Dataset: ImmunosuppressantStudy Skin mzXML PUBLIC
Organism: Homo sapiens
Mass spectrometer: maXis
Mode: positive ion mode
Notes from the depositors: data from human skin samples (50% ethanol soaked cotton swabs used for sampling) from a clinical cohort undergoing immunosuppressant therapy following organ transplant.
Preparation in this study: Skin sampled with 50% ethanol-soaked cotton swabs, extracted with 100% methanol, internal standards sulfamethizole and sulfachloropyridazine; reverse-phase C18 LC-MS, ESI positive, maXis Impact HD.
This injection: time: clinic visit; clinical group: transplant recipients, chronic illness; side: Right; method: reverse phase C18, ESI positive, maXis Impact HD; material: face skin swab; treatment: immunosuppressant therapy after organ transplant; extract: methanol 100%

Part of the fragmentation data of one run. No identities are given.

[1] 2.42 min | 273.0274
Ion m/z	Abund [%]
108.0446	100
92.0499	50
156.0124	26
109.0481	24
110.0643	7
137.0642	7
93.0518	6
157.0124	6
158.0146	4
147.0697	4
83.0632	4
96.0429	3
111.0803	3
97.0996	3
80.0522	3
91.0548	3
82.0301	3
107.9833	3
167.1020	3
109.0059	3
135.0455	3
195.1055	3
196.0245	3
179.1096	3
111.0646	2
116.0280	2
231.0600	2

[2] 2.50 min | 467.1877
Ion m/z	Abund [%]
467.1882	100
267.1594	25
184.0702	8
251.1310	8
212.0713	8
205.0171	7
111.0825	6
226.1093	6
181.0110	6
344.9947	6
449.1753	6
283.0654	6
121.0304	6
144.0570	6
161.0644	6
198.9632	6
206.0935	6
239.1246	6
247.1308	6
233.0790	5
450.1868	5
151.0488	5
263.1240	4
281.1106	4

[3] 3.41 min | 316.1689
Ion m/z	Abund [%]
211.0757	100
225.0895	37
107.0486	18
279.1362	16
241.0839	15
237.0916	15
199.0775	14
129.0707	14
156.0890	10
212.0801	10
200.0789	10
178.0783	9
144.0601	9
147.0771	9
213.0911	9
133.0658	9
169.1031	9
117.0760	8
238.0932	8
105.0373	8
179.0896	7
167.0351	7
86.0683	7
109.0650	7
131.0478	7
159.1618	7
217.0827	7
247.1118	7
141.0649	7
165.1308	7
243.1429	7
244.1312	7
251.1509	7
282.0978	6
295.0948	6
121.1048	6

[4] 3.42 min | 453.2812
Ion m/z	Abund [%]
453.2806	100
451.2669	38
451.2379	18
435.2677	9
433.2513	9
435.2352	6
195.1091	6
205.1176	6
436.2632	5
223.1100	5
157.1033	5
211.1282	5
154.0951	5
351.2329	5
135.0687	5
145.0649	5
309.1368	5
123.0477	5
273.0273	5
309.1964	5
319.1075	5
150.0871	4
212.0886	4
258.0749	4
443.7940	4
267.1161	4
107.0500	4
124.0837	4
168.1411	4
235.1208	4
284.9883	4
301.1227	4
347.1877	4
143.1004	4
151.0376	4
182.0448	4

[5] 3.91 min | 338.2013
Ion m/z	Abund [%]
338.1993	100
291.1549	31
135.0807	30
319.1876	26
336.1841	26
190.0923	25
108.0855	23
146.0717	23
249.1302	23
321.1956	23
215.1418	21
109.0642	19
94.0626	18
117.0736	18
175.0407	18
125.1062	18
155.0657	18
286.1933	18
245.1711	17
249.0641	17
263.0742	16
320.1922	16
185.0953	13

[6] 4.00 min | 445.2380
Ion m/z	Abund [%]
275.1261	100
153.0926	71
117.0694	65
151.1150	63
119.0869	56
163.1100	53
373.2261	48
263.1253	46
101.0629	45
99.0433	42
185.1257	42
143.1086	41
155.1078	40
345.1833	40
165.0558	39
226.0433	39
166.1304	38
121.0704	36
149.1323	36
231.1286	36
333.1574	36
159.1165	35
147.0336	34
217.1357	34
81.0717	33
233.0764	33
255.1146	33
164.1165	32
185.1010	32
357.2539	32
109.1100	31
151.0441	31
161.0340	31
165.0874	31
225.0922	31
250.1515	31

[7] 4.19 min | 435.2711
Ion m/z	Abund [%]
435.2692	100
377.2278	32
433.2533	21
417.2635	13
151.1111	13
121.1036	11
291.1935	10
249.1050	10
181.0502	9
166.0688	9
201.1743	9
319.1609	9
157.0684	9
280.1312	9
149.0587	8
217.1170	8
257.1065	8
171.1082	8
209.0768	8
109.1006	8
125.0936	8
242.0603	8
294.1480	8
325.0869	8
279.1255	7
302.0387	7
139.0742	7
141.0894	7
153.0916	7
182.0950	7
233.0844	7
121.0632	7
157.0995	7
176.1490	7
237.1406	7
95.0463	7

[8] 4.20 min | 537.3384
Ion m/z	Abund [%]
537.3367	100
535.3207	45
119.0883	13
137.0595	12
337.1060	11
419.2352	10
189.0915	9
221.0904	9
291.1587	8
219.1031	8
307.1599	8
247.1780	7
133.1025	7
473.2928	7
191.1068	7
245.1373	7
299.1201	7
135.0837	7
319.1329	7
147.1254	6
315.1180	6
233.1493	6
247.1463	6
309.1671	6
331.1471	6
351.1176	6
531.7485	6
175.0738	6
307.1862	6
435.2338	6
151.0748	6
153.0561	6
163.0792	6
205.0797	6
307.1003	6
517.3110	6

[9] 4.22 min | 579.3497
Ion m/z	Abund [%]
579.3469	100
577.3279	32
521.3120	23
177.0568	18
184.0702	14
463.2701	14
465.2881	14
562.3389	13
377.2212	13
125.0951	13
437.2439	13
319.1504	12
235.0843	12
137.0628	11
309.1776	11
267.1365	10
178.0661	10
461.2464	10
110.0690	10
157.1034	10
208.1743	9
209.1149	9
231.1247	9
293.1739	9
381.2261	9
523.3188	9
363.2131	9
333.1870	9
505.2626	8
129.0889	8
153.0907	8
161.0947	8
185.1281	8
357.1962	8
93.0734	8
243.1025	8

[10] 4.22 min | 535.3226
Ion m/z	Abund [%]
535.3221	100
533.3022	21
419.2399	17
305.1374	11
515.2877	11
323.2369	11
379.2104	10
163.1130	10
333.1579	10
147.1158	10
461.2556	10
181.0566	9
126.0994	9
107.0892	9
141.0635	9
421.2737	9
184.1365	8
459.2625	8
126.0681	8
197.0801	8
431.1158	8
420.2382	8
133.0995	8
167.0550	8
281.1689	8
109.0663	8
217.1592	8
251.1086	8
322.1172	8
177.0965	7
249.1101	7
259.1350	7
279.1256	7
416.1828	7
107.1098	7
221.1111	7

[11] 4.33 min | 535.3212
Ion m/z	Abund [%]
535.3247	100
533.3060	27
419.2342	13
525.2747	11
351.1697	10
265.1502	10
291.1581	10
309.1730	10
335.1201	9
361.1970	8
519.3400	8
333.1678	8
95.0896	8
163.1130	8
515.3010	8
335.1790	7
161.0593	7
265.1127	7
301.0983	7
385.2017	7
218.1729	7
236.0747	7
241.0824	7
517.3157	7
135.0804	7
151.1161	7
145.1032	7
185.0616	7
197.0801	7
200.0772	7
93.0786	6
191.0767	6
319.1955	6
89.0611	6
249.1426	6
421.1103	6

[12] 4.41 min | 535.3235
Ion m/z	Abund [%]
535.3224	100
533.3080	24
335.1788	24
533.2689	20
235.1361	14
379.2043	13
177.0547	13
515.2554	12
149.0936	12
265.1438	11
145.0986	11
192.0771	9
377.1906	9
268.0844	9
335.1545	9
321.1742	9
201.0868	9
133.0604	9
191.1536	9
121.0983	8
203.1422	8
209.1321	8
333.2195	8
233.1524	8
277.1309	8
287.1677	8
303.0536	8
517.3141	8
96.0449	8
137.0525	8
263.1318	8
291.1976	8
292.1227	8
418.2257	8
154.1297	7
235.0897	7

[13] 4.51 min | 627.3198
Ion m/z	Abund [%]
627.3184	100
625.3651	13
625.3161	13
181.0850	12
167.0516	11
169.0463	10
279.1487	10
624.3915	10
153.1275	10
320.0726	10
625.0245	10
95.0812	9
181.0475	9
110.0710	9
145.0194	9
251.1256	8
379.1188	8
435.2977	8
624.0344	8
177.0938	8
555.2944	8
469.2362	8
567.3232	8
123.0454	8
125.0940	8
165.0592	8
541.1802	8
270.1393	7
104.1056	7
141.0941	7
154.1173	7
193.1605	7
226.1181	7
204.0913	7
264.2085	7
267.0648	7

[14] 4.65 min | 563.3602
Ion m/z	Abund [%]
561.3418	100
251.1296	55
125.0945	34
151.1136	33
149.0985	31
163.0748	31
151.0769	30
157.0667	30
159.1100	27
447.2690	25
349.1960	25
181.1236	24
214.0771	24
201.0898	23
359.1712	23
319.2018	23
448.2705	23
421.2514	22
433.2480	22
505.3177	21
560.2521	21
507.3272	21
175.0987	20
249.1448	20
560.3267	20
190.0650	20
101.0590	19
169.1058	19
189.1272	19
371.1472	19
159.1292	19
181.0496	19
322.2531	19
392.2635	19
403.2410	19
493.2450	19

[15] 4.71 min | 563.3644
Ion m/z	Abund [%]
563.3561	100
561.3376	51
177.0545	24
295.1494	16
371.1491	15
321.1196	14
309.1220	12
475.2691	12
245.1153	12
269.1692	12
123.0831	12
505.3157	12
519.2924	12
235.1339	11
347.1507	11
561.2684	11
293.1877	11
421.2568	11
507.3368	11
98.1051	10
359.1031	9
406.2055	9
143.0854	9
375.2142	9
432.2949	9
161.0972	9
197.1160	9
449.2034	9
505.7512	9
153.0945	8
179.1483	8
195.0973	8
199.1418	8
232.1318	8
265.1774	8
319.1982	8

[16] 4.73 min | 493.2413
Ion m/z	Abund [%]
493.2419	100
491.2944	11
249.1077	9
305.1359	7
183.1084	7
291.1524	7
171.1146	6
335.1873	6
391.2386	5
189.1135	5
137.0199	5
185.1288	5
281.1355	5
421.2696	5
145.1034	5
294.6983	5
401.0829	5
490.2891	5
107.0899	4
125.0990	4
325.1646	4
131.0900	4
165.0900	4
175.1171	4
220.1392	4
271.0881	4
364.1778	4
430.2644	4
174.1382	4
211.0980	4
238.1661	4
239.1697	4
109.0622	4
137.0479	4
189.0916	4
224.8712	4

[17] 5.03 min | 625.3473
Ion m/z	Abund [%]
622.0284	100
623.0323	38
540.0057	25
393.9711	9
625.3538	9
475.9913	8
477.9915	7
622.3920	6
541.0131	6
349.9611	5
290.9280	5
125.9877	4
623.3425	4
227.1273	4
455.9940	4
331.9528	4
320.1082	4
413.9820	4
205.1233	4
227.9276	4
558.0225	4
243.9344	3
279.1556	3
609.3140	3
415.9772	3
478.9956	3
395.9609	3
622.3379	3
245.9364	3
287.9514	3
321.2029	3
351.0130	3
475.7992	3
95.0871	3
249.0693	3
289.9396	3

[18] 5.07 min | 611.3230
Ion m/z	Abund [%]
437.2083	100
423.1988	75
609.3643	71
227.1277	70
137.0619	68
211.0916	57
125.0975	52
119.0848	51
307.1513	49
525.3109	46
215.1405	45
149.0942	41
439.2289	39
135.0788	38
144.1096	38
313.2196	38
372.0754	38
608.3899	38
383.2091	37
425.2230	37
121.1005	36
245.1405	36
307.2491	36
446.9672	36
495.2526	36
81.0737	35
123.0853	35
324.1899	35
305.1895	34
174.1397	33
189.1094	33
203.1763	33
229.1517	33
235.0629	33
346.2534	33
353.1540	33

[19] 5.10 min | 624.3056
Ion m/z	Abund [%]
622.0286	100
540.0043	13
477.9889	7
558.0172	6
624.3031	6
413.9743	5
209.0787	5
415.9753	4
475.9938	3
435.2023	3
289.9396	3
393.9709	3
455.9887	3
331.9536	3
371.9649	3
437.2164	2
349.9693	2
541.0043	2
622.3322	2
395.9662	2
621.4111	2
438.2211	2
621.2914	2
287.9207	2
621.3625	2
293.1617	2
542.0202	2
99.9964	2
436.2028	2
274.9318	2
310.9965	2
394.9870	2
415.9252	1
457.9775	1
287.9505	1
411.9531	1

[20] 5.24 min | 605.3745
Ion m/z	Abund [%]
227.1283	100
125.0947	49
415.2326	39
397.2208	34
189.1135	29
228.1314	19
245.1374	19
603.3647	14
153.0915	13
171.1041	12
379.2103	12
97.1017	12
585.3157	12
323.1825	11
246.1425	10
398.2225	10
293.2063	10
567.3221	9
568.3296	9
109.1028	8
589.3057	8
417.2172	7
211.1328	7
229.1396	7
93.0764	7
361.1970	7
383.2068	7
550.3094	7
417.1235	7
598.2940	7
89.0629	7
167.0551	7
398.2671	7
487.2698	7
143.0835	6
87.0466	6

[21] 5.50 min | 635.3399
Ion m/z	Abund [%]
635.3384	100
633.3644	32
249.1066	28
227.1323	25
409.2163	14
447.2357	14
417.2337	13
246.1329	12
317.1681	12
107.0878	11
283.1457	11
399.2396	11
257.1383	10
335.1779	10
453.2479	10
235.1313	10
465.2484	10
583.3991	10
429.2455	10
277.1776	10
453.1988	10
176.1146	9
189.1224	9
565.0131	9
250.1084	8
297.1772	8
415.2284	8
443.2865	8
217.0828	8
277.1394	8
347.6628	8
446.1675	8
520.2338	8
109.1024	8
119.0622	8
163.1179	8

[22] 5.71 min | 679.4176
Ion m/z	Abund [%]
679.4155	100
677.3915	33
227.1265	27
677.3524	24
133.1027	18
181.1170	14
489.2394	13
223.1309	12
468.2442	12
145.1001	12
241.1407	12
189.1142	11
555.3174	11
249.1064	11
621.4061	11
490.2853	10
203.1040	10
307.1904	10
491.3116	10
620.4186	10
108.0929	10
381.1608	10
439.2460	10
101.1000	10
184.0456	10
233.0366	10
265.1382	10
326.1970	10
627.4057	10
149.1008	9
213.0727	9
129.0684	9
235.1015	9
259.1656	9
320.2074	9
435.2724	9

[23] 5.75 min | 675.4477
Ion m/z	Abund [%]
313.2761	100
451.3159	74
245.1394	73
145.0674	71
149.1306	71
175.0734	71
251.1371	71
673.3890	69
673.4520	67
131.0817	65
155.1426	64
165.0893	64
147.1173	63
227.1064	63
349.2344	63
503.2105	63
258.2464	62
323.1960	61
672.4487	60
189.1115	57
269.1480	57
227.1261	56
153.1310	55
179.1057	55
515.3184	55
159.1196	54
305.1665	52
423.3320	52
471.2747	51
475.2778	50
359.2176	49
125.0974	46
134.0962	46
198.0401	46
229.1539	46
241.1414	46

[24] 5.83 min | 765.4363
Ion m/z	Abund [%]
765.4359	100
437.2165	15
155.1054	11
763.4157	11
578.3213	11
189.1114	10
547.2944	9
279.1955	9
437.1836	9
610.2826	9
577.3273	8
415.2402	8
423.1969	8
211.0919	8
227.1348	8
304.3135	8
325.2378	8
258.2766	7
379.2528	7
281.1889	7
398.2080	7
745.4424	7
123.0477	7
409.2214	7
340.1551	7
535.3066	7
579.3561	7
187.0841	6
407.2458	6
761.3949	6
82.0681	6
97.0644	6
249.1468	6
284.1520	6
293.2080	6
297.1786	6

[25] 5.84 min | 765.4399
Ion m/z	Abund [%]
765.4387	100
577.3290	25
763.4210	21
437.2201	15
578.3346	15
227.1272	11
121.1026	10
353.2225	8
457.2819	8
495.3031	8
239.0856	7
325.1944	7
762.4255	7
137.0664	6
423.2293	6
153.0979	6
351.2100	6
651.3558	6
109.0662	6
191.1162	6
527.3299	6
572.2977	6
107.0850	6
173.0937	6
357.2447	6
545.3529	6
669.8690	6
147.0806	6
485.2584	6
513.0771	6
189.1105	5
419.2936	5
461.2509	5
575.3444	5
143.0690	5
209.0753	5

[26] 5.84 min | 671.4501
Ion m/z	Abund [%]
671.4494	100
669.4201	15
163.1140	11
123.0797	11
485.3199	11
167.1071	9
449.3040	9
234.1416	9
227.1272	9
485.2816	9
213.1644	8
121.0996	8
193.0957	8
207.0662	8
231.1224	8
135.1196	8
669.3810	8
173.1199	8
189.1598	8
255.1583	8
394.2337	8
467.3272	8
483.3303	8
554.3467	8
171.0820	7
225.1142	7
330.2089	7
448.2224	7
113.0641	7
261.1809	7
151.1159	7
159.0838	7
214.1585	7
421.3795	7
513.1628	7
228.1288	7

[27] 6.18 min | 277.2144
Ion m/z	Abund [%]
149.0233	100
121.0306	15
150.0359	10
167.0352	9
168.0354	7
191.1482	7
196.0638	7
81.0717	6
209.0429	5
245.0678	5
111.0443	5

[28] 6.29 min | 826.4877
Ion m/z	Abund [%]
313.2732	100
245.1373	96
227.1279	82
483.3680	56
189.1123	27
484.3694	25
246.1385	21
228.1301	14
314.2743	13
151.1503	8
159.1015	8
823.4731	8
824.5090	7
171.1044	7
184.0729	7
339.1421	7
87.0429	7
95.0832	6
333.2068	6
495.2770	6
782.4552	6
125.0984	6
207.0997	6
153.1325	6
202.1557	6
124.0970	5
213.1079	5
227.0085	5
483.2893	5
117.0953	5
119.0493	5
265.1482	5
102.0655	5
109.0585	5
279.2409	5
284.1990	5

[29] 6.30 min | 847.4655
Ion m/z	Abund [%]
847.4659	100
659.3592	9
591.2281	9
686.4115	7
314.2744	6
347.0958	6
227.1230	6
245.1403	6
435.2771	6
246.1452	5
845.4490	5
273.1920	5
463.3005	5
592.2212	5
228.1290	5
283.1492	5
484.3686	4
169.1291	4
349.2317	4
105.0689	4
561.3459	4
313.2733	4
503.2344	4
189.1155	4
429.1709	4
447.2936	4
195.1085	4
273.1492	4
81.0681	3
147.0457	3
195.1335	3
340.2395	3
385.2336	3
165.1258	3
174.0698	3
264.0954	3

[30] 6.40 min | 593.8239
Ion m/z	Abund [%]
133.0855	100
119.0535	82
207.1047	71
177.1123	49
227.1284	48
147.0481	46
89.0591	45
163.0772	42
225.0420	41
251.1302	41
191.0766	32
251.0598	31
149.0943	29
145.0687	27
591.3869	27
407.2885	26
164.0808	25
207.0322	25
223.0598	25
165.0771	24
297.0823	24
224.0658	24
113.0599	23
189.1004	22
